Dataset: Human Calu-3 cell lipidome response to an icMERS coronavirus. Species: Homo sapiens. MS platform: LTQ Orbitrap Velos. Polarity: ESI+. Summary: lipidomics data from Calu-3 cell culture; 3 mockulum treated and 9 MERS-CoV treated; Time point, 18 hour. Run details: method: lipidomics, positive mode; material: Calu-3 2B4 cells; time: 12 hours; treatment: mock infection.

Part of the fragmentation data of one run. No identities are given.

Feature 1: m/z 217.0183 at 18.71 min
Ion m/z;intensity
105.1049;4.9
107.0544;1.6
109.0825;3.0
121.0590;17.4
129.0501;14.7
130.0537;1.3
133.1174;11.9
147.1903;43.5
149.0707;10.5
155.0831;58.7
157.1496;11.5
159.1332;2.5
161.0432;45.7
173.1233;71.2
175.0520;31.3
182.0313;4.1
189.1344;25.2
199.1581;100.0
200.0477;12.2

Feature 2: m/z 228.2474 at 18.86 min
Ion m/z;intensity
74.0337;5.9
86.0884;4.7
88.1218;63.9
94.9494;4.4
98.1306;8.5
102.1285;100.0
158.1110;49.2

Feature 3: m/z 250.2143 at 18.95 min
Ion m/z;intensity
81.0689;8.3
83.0872;7.0
95.0700;12.4
98.0648;2.9
109.0702;8.7
110.1295;3.5
113.0774;3.2
120.0016;4.7
122.1602;5.6
124.1207;4.5
133.0656;5.1
133.9096;4.9
136.0989;3.6
137.0813;13.1
143.0365;2.8
150.0824;6.2
152.1140;11.0
161.0638;3.4
162.0962;8.6
166.0399;3.4
167.0175;4.2
168.1836;3.0
175.0963;5.1
176.0780;16.6
177.0792;9.6
190.1818;10.5
192.1772;7.5
193.2053;5.3
194.1183;7.9
197.0840;4.1
204.1049;6.5
205.2157;4.1
208.2670;8.8
222.2177;6.9
232.2006;100.0
233.2092;44.8

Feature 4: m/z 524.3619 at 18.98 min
Ion m/z;intensity
104.1070;2.2
184.0738;100.0
185.0774;34.8
186.0781;23.5
273.1809;2.6
274.1844;2.7
506.3517;3.7
524.3613;3.8

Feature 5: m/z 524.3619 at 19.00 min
Ion m/z;intensity
125.0114;1.4
184.0638;76.6
185.0247;33.4
186.0254;25.9
273.2535;2.6
274.3220;3.2
296.2378;1.1
504.4351;2.9
506.4461;100.0
507.4335;2.9

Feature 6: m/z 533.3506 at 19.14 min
Ion m/z;intensity
123.1199;5.7
180.9913;7.3
193.1121;17.8
276.2288;10.5
278.9165;7.4
286.1648;6.2
298.2906;7.4
301.1599;6.2
320.2520;16.3
371.0748;6.7
381.3390;8.2
387.3661;12.6
392.3236;23.4
393.4660;9.9
399.2809;6.6
401.2906;7.9
430.2273;7.5
431.4404;12.1
432.3886;42.1
445.3700;17.0
453.2232;8.1
457.3122;5.9
459.4720;5.6
470.3858;5.4
472.2229;27.2
473.3409;31.5
475.3633;31.3
484.1062;9.0
487.4352;37.2
488.2820;100.0
497.4066;16.6
501.4133;5.6
502.9638;6.9
515.2852;85.5
516.4890;35.7
524.9139;35.1

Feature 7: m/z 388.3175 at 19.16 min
Ion m/z;intensity
123.0029;19.2
126.9846;5.7
140.1682;6.6
166.0070;5.2
181.0193;4.7
184.9525;10.7
201.1885;5.4
202.1400;9.3
216.1719;7.4
220.2289;4.4
233.1797;8.1
239.1105;6.1
256.1814;6.7
265.0381;5.5
268.2560;6.0
272.2160;4.4
273.2029;5.5
290.3205;6.4
300.1921;7.4
301.9544;10.9
319.2942;5.7
325.0699;12.4
327.2533;11.8
328.2244;35.3
331.0580;9.8
332.1837;15.9
339.7940;13.7
342.3160;6.9
343.2556;8.3
344.3116;5.0
346.2260;15.6
356.1869;5.1
357.3647;6.2
370.3622;48.3
371.2810;100.0
372.1601;20.4

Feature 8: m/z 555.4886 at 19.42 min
Ion m/z;intensity
221.1659;2.2
236.1354;2.6
257.2822;2.7
263.3253;2.5
285.2899;2.5
302.2804;4.2
305.3035;3.3
307.1688;5.2
311.2693;2.2
327.2246;30.4
328.1497;7.6
329.2278;2.2
371.2597;2.6
395.3125;2.5
400.4243;2.2
402.7794;2.4
453.4923;4.4
467.3354;3.1
469.3710;3.6
474.4607;4.7
481.5151;5.7
482.2961;2.9
483.2591;3.1
492.4485;12.3
494.3965;2.6
496.4154;6.1
497.3549;100.0
498.3934;15.6
510.4653;3.9
519.8312;3.6
527.5887;3.5
537.4686;17.8
538.4630;35.5
539.3433;3.1
546.9487;3.8
555.4951;10.7

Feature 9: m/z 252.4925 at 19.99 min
Ion m/z;intensity
71.0186;1.3
83.0852;1.6
85.0912;2.2
97.0978;1.7
109.1254;6.5
111.1369;2.3
114.0937;1.3
123.1560;4.3
124.0231;2.0
125.0270;1.4
137.1133;5.5
139.1549;1.6
142.1534;2.1
147.1298;1.4
149.0685;1.3
151.0284;7.1
152.1337;1.6
155.0901;2.5
156.0975;2.1
161.0966;2.4
163.1636;1.9
172.1542;1.5
177.1241;1.7
179.0511;1.3
183.2363;5.4
193.1878;5.7
195.0664;3.1
196.1117;5.4
197.1355;2.5
206.9963;1.3
211.0395;8.5
217.1617;48.6
218.2488;2.4
234.2650;8.1
235.1786;100.0
236.2357;10.2

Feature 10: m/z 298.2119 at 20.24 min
Ion m/z;intensity
109.0737;2.2
111.0447;2.3
121.0942;1.2
125.0742;3.0
129.0650;1.5
142.0705;1.5
151.1030;1.6
164.1826;1.3
165.1940;2.8
171.0383;1.1
180.1690;1.6
182.0952;1.2
192.1866;2.3
197.1997;1.0
198.2368;2.3
205.0077;2.5
206.0407;1.7
219.1253;2.9
220.1692;2.5
221.2405;4.8
225.1728;1.2
228.2183;2.0
235.2471;3.8
237.1425;1.1
239.2225;16.1
240.2523;1.3
245.2981;4.8
253.2593;4.0
254.2198;1.6
256.2975;5.3
262.2992;3.4
263.2822;7.6
280.2294;100.0
281.2247;26.7
282.1247;4.3
283.2762;1.3

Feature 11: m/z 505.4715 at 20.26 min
Ion m/z;intensity
128.9535;61.5
139.1809;26.3
184.0733;100.0
198.9752;64.6
220.9549;43.8
266.8691;22.6
305.9247;23.1
326.8795;26.4
341.2620;27.0
360.0598;22.5
446.2734;85.2
462.2505;44.5

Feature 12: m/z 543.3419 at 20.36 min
Ion m/z;intensity
164.9696;8.8
209.1872;14.9
223.9460;9.4
240.1958;22.4
242.2819;8.9
268.9813;8.7
277.2015;9.7
281.1643;9.0
283.3389;18.0
284.1981;13.7
291.1584;10.5
299.1732;11.2
301.3458;10.4
302.1202;8.7
395.1995;23.7
397.2365;17.4
400.1851;12.5
401.1683;17.4
402.2163;9.8
426.6985;10.2
430.5167;11.6
431.4035;23.8
442.8210;11.7
458.1347;35.2
459.2625;19.2
462.3628;9.4
469.5753;8.9
471.5298;21.1
482.3308;29.0
483.3388;31.3
485.3320;100.0
487.1786;71.2
500.3843;27.8
514.4364;16.6
525.5250;89.5
526.4780;71.8

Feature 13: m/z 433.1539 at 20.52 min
Ion m/z;intensity
147.0840;1.1
159.0963;2.4
215.1346;9.8
223.0371;7.3
227.0217;1.4
241.2779;1.1
243.1833;1.1
244.9978;9.0
271.2511;9.9
279.1420;26.9
321.0441;25.7
322.9686;1.4
335.2142;77.1
377.1384;100.0
415.3869;1.8
416.4157;1.4

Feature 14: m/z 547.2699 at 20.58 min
Ion m/z;intensity
164.9708;11.5
202.1971;4.2
220.9173;18.1
270.0883;4.2
271.0435;3.9
281.9738;4.0
291.2108;3.7
293.1771;15.9
304.1823;6.1
306.0280;4.3
387.2590;3.9
403.2752;6.1
447.4190;4.5
458.4496;5.1
459.4663;18.2
462.2537;7.9
471.4820;8.3
484.4301;5.5
485.9027;5.7
487.4124;27.9
488.6789;6.4
489.5829;13.4
490.4554;16.4
491.3004;68.4
496.5963;3.8
504.3937;3.8
506.2695;3.9
510.5468;5.4
514.2820;4.2
517.5771;3.9
525.4532;3.9
528.5930;10.7
529.4645;100.0
530.4609;35.0
538.0958;5.9
538.7242;6.3

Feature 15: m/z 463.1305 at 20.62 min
Ion m/z;intensity
128.8667;5.4
195.0976;9.6
196.9616;8.2
209.9269;4.2
237.2356;7.9
255.0511;17.2
260.0719;4.8
269.0043;6.3
275.0528;7.1
305.2377;3.8
309.2020;3.5
314.3616;4.6
320.3910;4.5
333.2560;5.1
335.4169;4.7
350.3438;5.2
364.3929;4.7
367.3914;3.4
374.2901;6.5
379.0830;6.5
401.3919;3.9
403.4585;24.0
404.7034;9.4
405.7277;3.5
407.2520;13.8
419.4343;11.9
420.4005;10.7
427.4392;14.4
431.4590;4.6
433.3536;5.0
435.4104;9.8
436.4221;6.5
444.4097;35.4
445.4282;100.0
446.2284;85.8
453.7393;3.6

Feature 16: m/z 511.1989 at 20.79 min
Ion m/z;intensity
104.1071;5.3
184.0736;13.5
185.0770;1.5
455.1361;100.0
511.1986;52.6

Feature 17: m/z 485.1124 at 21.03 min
Ion m/z;intensity
104.0737;27.5
105.0679;14.2
106.0910;3.0
133.0975;17.9
139.0778;1.9
147.0795;3.3
169.0191;3.1
216.2376;2.2
221.1701;2.1
242.2404;92.5
243.2544;100.0
244.2387;33.4
251.2350;2.4
284.0054;1.7
326.3213;1.8
335.3485;1.6
339.4158;2.7
351.3733;5.5
352.3476;2.3
359.2397;2.7
365.3313;1.7
369.2104;2.2
386.1838;2.3
401.2617;1.7
411.4556;1.8
421.4450;4.7
425.3594;5.0
426.9514;3.2
429.4355;3.1
439.4195;12.2
440.5038;7.0
442.3591;1.9
458.0541;1.9
466.4236;12.0
467.4081;33.3
468.2760;14.0

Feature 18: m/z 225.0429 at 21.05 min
Ion m/z;intensity
95.0863;5.4
105.0334;17.1
133.0878;6.8
151.1203;6.2
166.9584;14.5
182.1537;9.1
183.1151;9.7
189.8108;5.2
190.1670;24.9
207.1734;7.1
208.1026;5.8
208.1792;38.2
209.0294;100.0
211.0089;18.0

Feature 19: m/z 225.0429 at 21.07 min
Ion m/z;intensity
86.0336;3.9
95.1277;4.7
97.0764;3.7
101.0060;1.4
109.0697;5.0
110.0984;1.7
113.1074;3.4
114.1024;1.1
124.1186;2.5
127.0102;1.0
139.1013;1.2
140.1816;2.6
150.0024;2.0
163.1149;2.9
165.1421;6.9
166.0520;4.1
167.1644;7.5
167.9491;1.7
169.0451;1.5
174.9491;1.2
181.1836;2.2
183.1278;1.2
189.0938;15.4
190.2301;28.9
193.2161;1.0
197.1867;4.4
207.1663;77.4
208.2028;100.0
209.0069;61.9
210.0518;4.5
211.0185;10.7

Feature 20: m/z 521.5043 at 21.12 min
Ion m/z;intensity
184.0669;3.8
242.2469;12.4
245.2311;5.5
263.2361;11.8
280.2916;100.0
349.3416;1.6
461.4460;1.3
463.5654;1.6
464.4897;1.0
476.3893;1.6
485.4550;1.5
503.4664;5.9
504.4218;8.0

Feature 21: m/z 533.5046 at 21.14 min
Ion m/z;intensity
184.1136;1.1
219.1796;1.9
237.1967;1.4
245.2359;8.4
254.1604;59.3
254.9852;1.6
263.2483;11.5
279.1426;1.5
280.2259;100.0
367.7065;1.1
429.4019;1.4
430.4505;1.1
433.2444;12.3
445.3246;1.5
448.2243;3.5
457.4271;1.1
459.7634;1.6
473.4666;4.5
474.4140;5.8
475.4216;2.0
488.5038;2.1
489.3486;1.2
490.5150;2.2
497.5735;1.7
515.4425;10.0
516.4735;4.3
524.9789;1.0

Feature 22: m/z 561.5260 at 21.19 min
Ion m/z;intensity
246.2299;6.9
247.2417;3.8
263.2302;7.9
264.2409;13.5
265.2701;7.7
280.2632;51.1
281.2696;100.0
282.2626;53.3
461.3091;2.4
501.3714;2.0
503.4199;1.0
504.3614;1.0
543.4468;2.2
544.5352;1.7

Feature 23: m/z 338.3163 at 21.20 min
Ion m/z;intensity
97.0826;11.7
128.9714;6.4
141.0910;7.0
150.0297;4.2
162.1299;10.8
171.0328;7.1
178.9372;5.5
206.8945;9.8
212.0944;12.9
213.0749;8.4
222.1801;4.4
224.2682;6.8
226.0050;8.9
236.1734;13.0
240.0826;6.0
253.9176;10.9
260.8883;10.8
266.1757;4.6
270.3336;6.9
276.2164;5.7
277.2350;7.5
278.2289;15.8
279.1646;4.8
282.2837;40.2
292.3150;18.4
293.3124;22.6
294.2346;8.9
295.1845;4.7
296.1185;4.4
302.2786;20.1
303.3694;6.4
306.2104;11.7
310.3357;16.5
320.2991;100.0
321.3294;95.3
323.0172;4.2

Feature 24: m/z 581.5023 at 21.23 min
Ion m/z;intensity
183.9598;26.9
279.1112;11.4
290.0639;10.9
302.1224;37.2
335.1901;11.3
341.0645;12.4
355.2327;13.3
393.1973;11.1
407.3909;32.6
419.3120;10.7
423.7757;14.8
441.3232;30.2
442.1049;12.2
454.3090;15.4
461.0957;29.7
483.3202;19.9
489.4814;12.9
497.4305;24.5
504.3911;13.8
507.4985;16.7
519.4280;10.9
521.5670;45.8
522.3241;17.6
523.4889;73.6
524.4908;13.9
525.3292;25.2
535.4589;13.7
536.5255;10.8
537.4567;16.6
545.3708;16.8
546.4601;17.6
550.1691;21.2
551.4825;13.5
563.3842;100.0
564.3986;80.1
565.4045;12.8

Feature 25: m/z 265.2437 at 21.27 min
Ion m/z;intensity
81.0078;4.3
95.0260;4.5
96.1301;3.8
109.0857;5.4
110.0661;5.0
122.0481;3.9
123.0446;6.0
124.0175;5.5
125.0375;4.4
135.0705;3.2
136.0552;3.3
137.0648;5.1
138.1050;4.2
139.1429;2.3
149.1195;4.6
150.0643;5.2
151.0765;5.3
152.1664;4.1
153.1219;2.8
162.1478;3.5
163.1071;5.1
164.0945;7.2
165.1243;5.9
166.1482;5.1
167.1237;4.3
176.1178;2.6
177.1397;5.0
178.1301;2.5
179.1574;2.4
180.1535;2.5
181.1711;2.3
190.1679;2.5
191.1422;2.6
245.2492;10.1
246.2631;16.1
247.2474;100.0

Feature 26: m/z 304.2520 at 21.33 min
Ion m/z;intensity
121.0610;2.0
135.0662;1.1
149.0441;2.9
163.1064;4.1
173.0366;2.1
175.1573;2.3
177.1626;2.8
180.1930;1.0
187.1790;1.0
189.0871;8.1
191.1765;1.8
203.2307;6.0
205.1838;1.5
208.1431;1.2
217.1040;1.1
220.1807;1.3
222.2027;2.0
245.2260;2.6
259.1769;3.9
269.2086;19.8
286.2205;13.6
287.2351;100.0

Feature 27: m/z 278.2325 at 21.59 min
Ion m/z;intensity
95.0784;1.0
111.1321;1.1
114.0796;1.5
121.1388;1.1
128.0595;1.3
135.0795;1.8
136.0589;1.1
137.1806;2.6
141.9823;2.0
149.1461;3.9
156.1805;1.6
163.1073;7.7
166.1525;1.1
168.1670;1.1
170.1826;1.4
173.1947;2.0
175.2082;1.9
176.1922;2.1
177.1231;5.7
180.1964;2.3
182.1044;4.9
191.2338;1.5
194.0991;1.8
196.2476;2.3
201.2303;1.5
204.1785;1.9
205.2151;1.3
208.2033;2.7
215.2659;1.0
217.2155;1.7
222.2562;6.5
232.2608;1.1
233.2064;1.8
243.2063;42.7
260.2629;10.3
261.2616;100.0

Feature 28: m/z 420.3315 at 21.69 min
Ion m/z;intensity
171.0576;42.6
266.2488;74.4
267.2624;3.5
402.4052;6.8
403.3031;100.0
420.3333;26.0

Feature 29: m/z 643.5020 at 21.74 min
Ion m/z;intensity
377.2540;2.0
378.2630;0.9
445.3168;15.5
475.3143;2.8
489.3795;3.3
501.3795;2.0
531.3771;47.6
557.4414;8.9
569.4411;0.5
582.2036;0.5
587.4419;0.5
613.4991;0.6
643.5029;100.0

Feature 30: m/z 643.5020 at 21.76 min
Ion m/z;intensity
377.3123;2.0
378.2795;5.5
445.3647;11.2
475.3317;3.6
482.4346;1.8
489.3886;2.3
490.4672;1.0
501.4430;3.9
531.4370;100.0
557.5114;11.0
583.3204;1.9
587.3884;2.2
613.6110;2.3
625.6030;1.8
